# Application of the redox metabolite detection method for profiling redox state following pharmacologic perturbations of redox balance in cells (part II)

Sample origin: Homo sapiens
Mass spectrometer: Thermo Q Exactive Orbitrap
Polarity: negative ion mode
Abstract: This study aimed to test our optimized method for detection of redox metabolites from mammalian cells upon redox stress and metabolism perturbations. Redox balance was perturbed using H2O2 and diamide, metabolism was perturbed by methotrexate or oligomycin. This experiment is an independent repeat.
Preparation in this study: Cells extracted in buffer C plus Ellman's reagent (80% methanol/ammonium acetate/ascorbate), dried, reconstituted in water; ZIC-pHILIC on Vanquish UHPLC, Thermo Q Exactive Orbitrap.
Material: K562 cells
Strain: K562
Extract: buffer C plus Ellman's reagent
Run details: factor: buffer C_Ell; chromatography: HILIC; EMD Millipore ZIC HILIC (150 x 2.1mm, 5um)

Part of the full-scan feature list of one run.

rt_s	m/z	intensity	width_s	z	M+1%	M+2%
282	307.003	1.7e6	8	-	-	-
282	146.007	1.7e6	6	-	-	-
282	246.970	1.4e6	6	-	-	-
282	394.760	1.3e6	7	-	-	-
284	218.104	1.1e7	13	-	-	-
284	258.092	3.8e6	4	-	-	-
285	257.938	1.9e6	9	-	-	-
285	395.015	1.3e6	15	-	-	-
286	307.112	1.4e7	10	1	15	8
286	228.127	8.8e6	9	-	-	-
286	258.090	1.2e6	9	-	-	-
288	164.072	4.3e7	13	1	9	-
288	167.005	2.5e6	15	-	-	-
288	174.099	1.9e6	8	-	-	-
288	181.992	1.8e6	23	-	-	-
288	147.045	1.5e6	11	-	-	-
288	130.051	1.4e6	11	-	-	-
288	229.135	1.3e6	11	-	-	-
290	184.961	1.3e6	11	-	-	-
290	426.937	1.2e6	17	-	-	-
295	812.924	3.1e6	34	1	34	-
295	166.018	2.2e6	11	-	-	-
295	494.891	1.7e6	31	-	-	-
296	281.249	1.1e6	68	-	-	-
297	181.051	6.4e6	15	-	-	-
297	561.992	2.7e6	11	1	24	-
303	167.035	2.4e6	15	-	-	-
305	228.013	6.4e7	22	1	13	4
305	272.002	2.9e7	22	1	14	5
305	170.020	1.7e6	23	-	-	-
305	126.986	1.6e6	23	-	-	-
306	364.989	3.6e6	30	-	-	-
307	198.015	1.6e7	23	1	13	-
307	269.039	3.8e6	21	1	16	-
310	362.994	9.3e7	29	1	17	2
310	275.013	8.1e7	29	1	12	4
310	758.971	1.8e7	32	1	33	20
310	245.015	7.8e6	28	1	14	-
310	217.020	2.1e6	26	1	13	-
312	319.003	1.5e6	23	-	-	-
316	131.091	3.8e6	6	-	-	-
318	89.024	3.3e7	6	-	-	-
318	94.981	1.6e6	73	-	-	-
320	726.997	8.8e6	26	1	33	15
322	130.087	1.3e8	13	-	-	-
325	137.105	1.5e6	15	-	-	-
325	160.062	1.4e6	21	-	-	-
325	129.019	1.4e6	23	-	-	-
326	553.004	1.2e6	29	1	30	-
331	89.021	3.8e6	11	-	-	-
331	89.021	1.8e6	15	-	-	-
333	87.009	1.3e6	28	-	-	-
335	90.028	1.7e7	28	1	2	-
335	187.042	1.2e7	26	1	6	-
335	91.029	3.8e6	26	-	-	-
335	186.046	2.9e6	26	1	10	25
337	89.022	2.7e6	26	-	-	-
337	129.019	1.8e6	11	-	-	-
337	166.055	1.2e6	84	-	-	-
340	89.024	5.0e8	24	-	-	-
346	89.028	2.5e6	21	-	-	-
348	89.024	3.6e8	11	-	-	-
348	130.087	8.8e7	17	-	-	-
359	89.025	1.1e8	11	-	-	-
365	129.019	4.9e6	63	-	-	-
368	203.083	1.1e7	19	1	12	1
368	148.044	7.1e6	17	1	5	4
372	129.039	1.7e6	9	-	-	-
372	236.005	1.6e6	18	1	8	-
376	254.016	7.8e6	18	-	-	-
378	89.024	1.9e7	24	-	-	-
381	217.083	2.3e6	11	-	-	-
383	320.063	8.7e6	7	1	14	3
383	302.052	5.9e6	7	1	12	3
383	279.060	3.9e6	7	1	17	1
383	257.078	3.8e6	5	1	11	-
383	142.999	3.3e6	11	1	6	-
384	651.092	2.2e6	7	1	32	12
384	373.018	1.1e6	6	1	23	9
385	128.035	5.3e8	9	1	6	1
385	364.992	1.7e8	6	1	15	7
385	153.997	6.7e6	11	1	6	4
385	230.011	6.1e6	6	1	11	10
385	173.009	5.6e6	11	1	8	-
385	752.977	3.9e6	9	1	27	25
385	321.001	3.6e6	7	1	13	11
385	123.999	3.1e6	11	-	-	-
385	730.993	2.6e6	9	1	40	-
385	241.021	2.5e6	6	1	13	4
385	165.997	2.1e6	9	1	9	-
385	386.973	1.9e6	9	1	16	9
385	150.017	1.8e6	13	-	-	-
385	129.032	1.8e6	9	-	-	-
385	150.002	1.8e6	11	-	-	-
385	167.005	1.7e6	11	-	-	-
385	197.031	1.5e6	11	-	-	-
385	120.999	1.2e6	9	-	-	-
385	189.004	1.1e6	13	-	-	-
385	147.030	1.1e6	35	-	-	-
386	274.000	2.1e7	7	1	14	10
391	254.016	5.9e6	10	1	7	2
391	236.005	1.5e6	10	1	7	-
393	146.046	1.0e7	13	1	6	1
396	203.068	1.0e6	13	1	9	-
398	189.041	2.5e6	13	1	7	-
399	320.063	1.7e6	21	-	-	-
400	302.052	1.1e6	22	-	-	-
402	126.905	2.6e6	11	-	-	-
402	243.062	2.0e6	13	1	10	2
404	89.024	4.1e6	24	-	-	-
407	246.062	1.3e6	19	1	12	2
409	166.055	1.1e6	30	1	8	6
409	161.009	1.0e6	15	-	-	-
411	75.009	1.1e6	11	-	-	-
415	116.072	2.3e7	13	1	5	-
420	151.026	4.8e6	13	1	5	-
422	166.054	1.1e6	9	-	-	-
428	333.019	3.0e6	16	1	13	-
428	121.030	1.4e6	20	-	-	-
428	289.029	1.1e6	15	-	-	-
430	129.019	9.9e6	72	1	6	1
433	226.997	1.0e6	12	1	10	35
434	347.026	1.1e6	67	-	-	-
435	114.056	4.6e7	13	1	5	-
443	173.009	3.2e6	52	1	7	-
443	348.964	1.5e6	14	-	-	-
446	180.067	3.1e7	13	1	10	1
446	383.123	2.9e6	11	1	18	3
446	261.062	2.8e6	15	1	13	-
446	151.061	2.1e6	15	1	6	-
446	142.999	1.9e6	9	1	5	-
446	202.049	1.4e6	22	-	-	-
446	179.056	1.2e6	15	-	-	-
446	354.084	1.2e6	12	1	19	2
448	105.019	7.0e6	9	-	-	-
452	149.046	1.3e6	15	-	-	-
459	94.981	1.4e6	85	-	-	-
467	89.024	3.0e6	39	-	-	-
472	147.030	2.7e6	74	-	-	-
472	71.014	1.6e6	11	1	4	-
472	173.093	1.0e6	13	1	7	-
474	367.106	2.6e6	13	1	12	-
474	190.036	1.8e6	35	1	9	-
474	179.056	1.3e6	17	1	9	-
474	130.015	1.2e6	26	1	5	-
476	94.981	1.5e6	11	-	-	-
476	113.024	1.2e6	20	1	6	-
478	165.020	6.5e6	80	1	9	-
478	121.030	2.5e6	54	-	-	-
478	323.080	2.0e6	12	1	9	-
480	327.057	4.7e6	13	1	11	3
480	287.052	2.7e6	14	1	10	2
482	94.981	1.5e6	11	-	-	-
488	335.050	1.1e6	9	1	13	-
489	167.021	7.7e6	13	1	5	1
489	355.052	3.1e6	15	1	14	4
489	331.054	2.3e6	8	1	12	2
489	359.049	1.1e6	10	1	14	2
491	91.022	1.0e6	22	-	-	-
493	163.025	3.0e7	17	1	6	1
493	103.004	7.5e6	17	1	3	1
493	89.025	1.9e6	15	-	-	-
493	245.043	1.6e6	11	1	6	-
493	485.020	1.2e6	7	1	17	9
493	353.090	1.1e6	11	1	16	5
495	135.030	4.2e7	15	1	5	1
495	181.072	1.2e7	13	1	6	1
498	279.053	4.1e6	10	1	8	2
498	656.974	2.6e6	15	1	26	22
498	325.095	2.0e6	12	-	-	-
498	307.048	2.0e6	10	-	-	-
498	184.961	1.2e6	15	-	-	-
500	316.991	8.8e7	15	1	10	9
500	197.987	6.8e7	15	1	8	4
500	153.997	1.0e7	15	1	7	4
500	634.992	8.3e6	12	1	23	18
500	106.996	2.7e6	13	1	9	5
500	96.970	1.2e6	6	-	-	-
502	185.969	2.9e6	15	1	8	9
503	229.959	1.7e6	13	1	8	-
504	270.946	2.7e6	13	1	8	100
504	320.998	1.4e6	15	1	8	9
504	507.003	1.2e6	15	1	18	8
506	338.973	2.0e6	19	1	10	7
506	103.004	2.0e6	11	-	-	-
506	189.004	1.7e6	28	1	10	-
506	121.030	1.5e6	17	-	-	-
508	99.009	7.5e6	9	-	-	-
508	112.988	2.1e6	11	-	-	-
511	145.014	1.3e8	13	1	6	1
511	115.004	4.1e6	13	-	-	-
511	217.048	3.1e6	19	1	8	33
511	180.991	1.7e6	13	-	-	-
511	157.037	1.1e6	17	-	-	-
513	142.999	1.1e7	17	1	6	2
513	190.036	7.6e6	13	1	8	-
513	175.025	2.1e6	19	-	-	-
513	290.088	1.6e6	7	1	10	-
513	92.928	1.5e6	13	-	-	-
513	94.925	1.2e6	13	-	-	-
